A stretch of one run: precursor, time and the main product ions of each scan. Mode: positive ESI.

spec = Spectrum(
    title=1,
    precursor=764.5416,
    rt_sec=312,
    mz=np.array([184.0732, 311.2569, 313.2747, 337.2738, 339.2871, 413.2637, 575.5058, 579.5341, 623.4975, 711.4910, 729.5068, 747.5199, 764.5513]),
    intensity=np.array([4, 86, 7, 5, 100, 3, 5, 2, 4, 3, 13, 44, 74])
)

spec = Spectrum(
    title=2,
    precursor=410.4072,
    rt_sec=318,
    mz=np.array([57.0734, 59.0635, 72.0913, 84.0820, 86.0987, 88.1102, 113.1302, 132.1377, 149.0222, 150.0279, 151.0305, 165.0883, 167.0348, 168.0365, 169.0397, 169.1002, 222.8065, 222.9171, 227.1957, 269.1642, 315.0100, 323.2396, 327.1619, 352.2110, 352.3461, 352.3650, 357.2751, 393.2939, 410.4104]),
    intensity=np.array([1, 27, 1, 1, 2, 4, 2, 20, 21, 15, 17, 2, 3, 3, 8, 2, 2, 3, 5, 3, 2, 4, 4, 4, 5, 3, 4, 41, 100])
)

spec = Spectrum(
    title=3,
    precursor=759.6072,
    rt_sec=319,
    mz=np.array([184.0723, 363.2916, 364.2931, 487.3031, 505.3013, 574.4684, 574.4955, 618.5156, 640.4785, 699.5464, 701.5584, 726.5063]),
    intensity=np.array([23, 5, 6, 3, 2, 2, 5, 6, 3, 18, 100, 6])
)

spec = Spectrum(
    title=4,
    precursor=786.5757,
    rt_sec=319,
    mz=np.array([184.0722, 543.4386, 601.5167, 627.5343, 645.5464, 726.5060, 728.5209, 768.5494, 786.5690]),
    intensity=np.array([12, 1, 2, 4, 17, 7, 69, 3, 100])
)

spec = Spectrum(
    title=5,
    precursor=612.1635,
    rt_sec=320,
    mz=np.array([191.0094, 207.0304, 223.0645, 267.0011, 268.9827, 281.0505, 297.0823, 299.0568, 299.0780, 355.0689, 355.1004, 357.0581, 371.1007, 373.0707, 373.0966, 402.9877, 487.0407, 487.0641, 577.3643, 577.5287, 595.1326, 612.1712]),
    intensity=np.array([2, 13, 21, 8, 2, 86, 61, 4, 6, 62, 3, 3, 2, 4, 4, 2, 3, 4, 2, 5, 26, 100])
)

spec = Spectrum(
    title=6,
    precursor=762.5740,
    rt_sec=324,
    mz=np.array([184.0724, 704.5242, 762.5715]),
    intensity=np.array([15, 100, 40])
)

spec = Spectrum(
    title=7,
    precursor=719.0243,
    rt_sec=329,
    mz=np.array([184.0715, 186.0710, 441.2906, 521.4641, 528.4786, 543.4225, 652.4758, 667.4366, 690.5466, 711.5217, 711.5452, 711.5916, 711.6255, 712.5539, 719.0311]),
    intensity=np.array([51, 16, 5, 18, 33, 41, 50, 37, 10, 57, 100, 7, 7, 28, 24])
)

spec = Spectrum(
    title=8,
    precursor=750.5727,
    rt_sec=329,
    mz=np.array([184.0724, 567.4398, 691.4243, 692.5251]),
    intensity=np.array([17, 13, 13, 100])
)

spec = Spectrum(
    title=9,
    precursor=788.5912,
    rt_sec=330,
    mz=np.array([184.0734, 730.5403, 788.5905]),
    intensity=np.array([12, 100, 26])
)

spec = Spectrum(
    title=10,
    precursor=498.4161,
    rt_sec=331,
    mz=np.array([137.0953, 165.0895, 193.0847, 211.0967, 372.9680, 372.9856, 463.3783, 481.3936, 498.4129]),
    intensity=np.array([4, 70, 17, 26, 6, 3, 100, 4, 54])
)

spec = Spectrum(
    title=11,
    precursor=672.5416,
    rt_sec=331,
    mz=np.array([236.2365, 254.2503, 264.2713, 474.4720, 474.4978, 492.4814, 510.4890, 654.5258, 672.5355]),
    intensity=np.array([24, 2, 12, 7, 3, 38, 9, 100, 53])
)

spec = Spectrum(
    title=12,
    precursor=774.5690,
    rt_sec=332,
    mz=np.array([184.0732, 589.5067, 633.4717, 655.4213, 714.4971, 715.4349, 716.5223, 772.1077, 774.5655]),
    intensity=np.array([14, 2, 2, 1, 8, 3, 67, 1, 100])
)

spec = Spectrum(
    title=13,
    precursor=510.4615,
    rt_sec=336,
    mz=np.array([59.0628, 119.0263, 147.1160, 184.0751, 263.2545, 371.2545, 452.4000, 469.3120, 469.3330, 469.3563, 492.4476, 493.4190, 510.4636]),
    intensity=np.array([17, 1, 1, 2, 1, 1, 7, 6, 2, 2, 1, 6, 100])
)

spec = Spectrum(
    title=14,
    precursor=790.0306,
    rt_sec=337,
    mz=np.array([184.0731, 185.0760, 730.5378, 731.5376, 732.5527, 752.5175, 753.5287]),
    intensity=np.array([14, 2, 3, 100, 20, 4, 2])
)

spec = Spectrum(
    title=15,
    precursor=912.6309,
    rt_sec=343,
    mz=np.array([129.1030, 184.0735, 652.5433, 752.5126, 752.5557, 753.5157, 780.5695, 781.5583, 830.5375, 852.5529, 853.4824, 854.5734]),
    intensity=np.array([3, 9, 8, 7, 2, 5, 2, 5, 3, 6, 3, 100])
)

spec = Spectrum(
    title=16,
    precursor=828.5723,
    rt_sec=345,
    mz=np.array([184.0716, 325.2640, 339.2881, 375.2924, 472.1826, 476.3106, 478.3227, 515.2083, 522.3595, 572.2756, 574.3089, 639.5244, 643.5406, 645.4607, 645.4893, 645.5077, 709.4179, 725.5608, 756.5616, 768.4726, 768.4958, 769.4388, 769.4791, 769.5688, 770.5630, 775.5202, 793.5420, 798.4834, 798.5356, 810.4635, 810.5976, 811.5568]),
    intensity=np.array([46, 3, 79, 40, 8, 5, 3, 3, 6, 3, 3, 7, 3, 5, 9, 7, 4, 3, 4, 9, 12, 4, 19, 10, 100, 4, 7, 5, 3, 4, 66, 42])
)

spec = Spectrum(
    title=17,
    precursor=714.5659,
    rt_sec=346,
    mz=np.array([184.0718, 520.5173, 542.4891, 573.4858, 655.4837, 666.4801, 703.5737, 714.5556]),
    intensity=np.array([27, 3, 16, 38, 6, 34, 100, 93])
)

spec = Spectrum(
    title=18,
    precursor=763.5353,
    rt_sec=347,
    mz=np.array([184.0730, 185.0756, 621.4907, 622.4918, 704.5791, 705.5809, 725.5530, 733.5488]),
    intensity=np.array([16, 4, 4, 68, 14, 100, 6, 2])
)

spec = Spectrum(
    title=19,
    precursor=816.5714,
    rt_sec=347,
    mz=np.array([184.0739, 185.0750, 339.2899, 363.2901, 518.2543, 518.2779, 757.5562, 758.5539, 781.5397, 799.5499]),
    intensity=np.array([11, 2, 10, 8, 3, 2, 9, 100, 2, 3])
)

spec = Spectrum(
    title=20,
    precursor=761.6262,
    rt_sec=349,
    mz=np.array([184.0739, 703.5764, 761.6266]),
    intensity=np.array([22, 100, 19])
)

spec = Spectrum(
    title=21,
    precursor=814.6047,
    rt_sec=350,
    mz=np.array([184.0731, 756.5546, 814.6061]),
    intensity=np.array([10, 100, 31])
)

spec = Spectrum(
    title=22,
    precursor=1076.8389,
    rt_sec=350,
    mz=np.array([542.4873, 666.4792, 725.5553, 726.5631]),
    intensity=np.array([5, 17, 100, 8])
)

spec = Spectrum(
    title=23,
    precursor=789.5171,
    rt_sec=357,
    mz=np.array([184.0735, 604.5391, 647.5041, 648.5065, 729.5203, 731.5441, 732.5486]),
    intensity=np.array([2, 19, 7, 100, 2, 17, 2])
)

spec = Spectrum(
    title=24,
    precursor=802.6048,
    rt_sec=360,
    mz=np.array([184.0730, 744.5532, 802.6017]),
    intensity=np.array([13, 100, 47])
)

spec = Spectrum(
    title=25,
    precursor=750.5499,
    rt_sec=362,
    mz=np.array([184.0784, 214.0804, 299.2577, 476.3027, 565.5215, 578.5179, 578.5591, 609.4961, 691.4427, 732.5789, 733.3928, 746.5638]),
    intensity=np.array([5, 4, 2, 3, 100, 47, 4, 17, 6, 5, 5, 3])
)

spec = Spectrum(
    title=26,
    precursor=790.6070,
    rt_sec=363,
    mz=np.array([184.0733, 732.5540, 790.6075]),
    intensity=np.array([13, 100, 19])
)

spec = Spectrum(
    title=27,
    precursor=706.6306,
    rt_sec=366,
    mz=np.array([125.0004, 184.0736, 185.0768, 704.3394]),
    intensity=np.array([3, 100, 22, 3])
)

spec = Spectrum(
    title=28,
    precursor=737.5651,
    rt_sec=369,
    mz=np.array([184.0732, 185.0777, 186.0771, 187.0822, 188.0795, 476.3014, 478.3310, 552.5012, 559.4818, 571.4714, 574.4961, 596.4672, 683.4503, 694.4377, 695.4654, 720.5491, 732.5487, 733.5462, 737.5666]),
    intensity=np.array([10, 5, 6, 1, 1, 1, 1, 1, 1, 1, 1, 3, 3, 1, 2, 10, 10, 1, 100])
)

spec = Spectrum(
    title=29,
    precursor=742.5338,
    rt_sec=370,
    mz=np.array([146.9809, 184.0751, 537.4860, 559.4677, 599.5049, 600.5009, 601.5084, 683.4599, 733.5531, 742.5343]),
    intensity=np.array([2, 1, 3, 7, 1, 2, 18, 10, 1, 100])
)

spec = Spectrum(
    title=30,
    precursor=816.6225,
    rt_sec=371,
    mz=np.array([184.0732, 758.5691, 816.6229]),
    intensity=np.array([12, 100, 21])
)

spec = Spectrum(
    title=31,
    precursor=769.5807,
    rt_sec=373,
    mz=np.array([146.9825, 184.0736, 564.5118, 575.5076, 586.4894, 597.4866, 628.5355, 710.4809, 721.4843, 758.5680, 759.5749]),
    intensity=np.array([3, 17, 3, 3, 9, 10, 3, 16, 13, 100, 6])
)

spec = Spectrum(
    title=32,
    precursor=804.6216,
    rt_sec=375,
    mz=np.array([184.0732, 621.4865, 745.4766, 746.5695]),
    intensity=np.array([13, 12, 14, 100])
)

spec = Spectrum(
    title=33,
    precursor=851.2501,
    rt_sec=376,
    mz=np.array([184.0753, 267.0111, 281.0439, 281.0616, 342.0053, 355.0738, 356.0770, 371.0976, 371.1142, 372.1048, 429.0979, 430.0915, 445.1247, 446.1256, 504.0917, 520.1259, 551.4878, 552.4988, 578.5125, 586.4750, 623.4939, 652.5608, 666.5510, 710.5103, 763.4591, 764.4439, 764.4983, 764.5304, 769.5439, 769.5790, 780.5214, 816.1716, 816.2144, 816.2543, 833.5554, 851.2531]),
    intensity=np.array([3, 4, 8, 6, 4, 32, 26, 11, 3, 11, 4, 9, 5, 14, 5, 3, 9, 3, 3, 5, 34, 6, 51, 3, 3, 5, 3, 16, 8, 25, 3, 5, 13, 7, 4, 100])
)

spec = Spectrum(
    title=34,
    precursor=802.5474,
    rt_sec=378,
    mz=np.array([184.0749, 478.3384, 502.3076, 502.3313, 504.3369, 504.3674, 522.3678, 526.3337, 575.5045, 578.5149, 603.5292, 615.5470, 616.5327, 617.5507, 661.4251, 661.5189, 742.5586, 744.5480, 744.5888, 758.5583, 758.5831, 784.6617, 796.5814, 796.6093, 802.5590]),
    intensity=np.array([6, 2, 1, 1, 2, 1, 1, 2, 2, 2, 4, 1, 2, 30, 2, 17, 1, 2, 1, 2, 1, 1, 1, 1, 100])
)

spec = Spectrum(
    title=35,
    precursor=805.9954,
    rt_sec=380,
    mz=np.array([184.0724, 185.0773, 623.4999, 746.5691, 747.4921, 747.5717, 748.5745, 785.6005]),
    intensity=np.array([14, 2, 9, 7, 6, 100, 6, 3])
)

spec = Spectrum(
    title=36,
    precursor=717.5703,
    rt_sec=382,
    mz=np.array([184.0739, 575.5051, 576.5079]),
    intensity=np.array([3, 10, 100])
)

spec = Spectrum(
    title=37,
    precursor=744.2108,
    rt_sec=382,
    mz=np.array([184.0725, 185.0757, 309.2435, 313.2778, 314.2847, 549.4826, 575.4981, 576.5070, 600.5042, 601.5070, 601.5421, 601.6052, 602.5099, 603.5234, 615.5193, 615.5528, 629.5623]),
    intensity=np.array([100, 7, 3, 18, 7, 8, 20, 13, 17, 27, 3, 3, 58, 99, 6, 9, 3])
)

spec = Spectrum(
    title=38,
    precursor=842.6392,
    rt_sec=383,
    mz=np.array([184.0729, 784.5864, 842.6392]),
    intensity=np.array([11, 100, 20])
)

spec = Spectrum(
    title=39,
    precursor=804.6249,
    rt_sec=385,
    mz=np.array([184.0728, 746.5696, 761.4438, 804.6130]),
    intensity=np.array([13, 100, 3, 32])
)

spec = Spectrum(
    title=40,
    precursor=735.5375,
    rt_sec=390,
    mz=np.array([86.0979, 125.0000, 184.0729, 184.9620, 185.0755, 479.3322, 496.3395, 497.3429, 552.5038, 733.2267]),
    intensity=np.array([4, 9, 100, 3, 44, 3, 3, 5, 3, 14])
)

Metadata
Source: Homo sapiens
Treatment: BSA-oleate
Genotype: TM6SF2 knockdown (shRNA)
Medium: delipidated serum DMEM
Strain: HuH-7_Lok
Material: HuH-7_Lok liver cell line cells
Dose: 200 µM oleate for 24 h
Dataset: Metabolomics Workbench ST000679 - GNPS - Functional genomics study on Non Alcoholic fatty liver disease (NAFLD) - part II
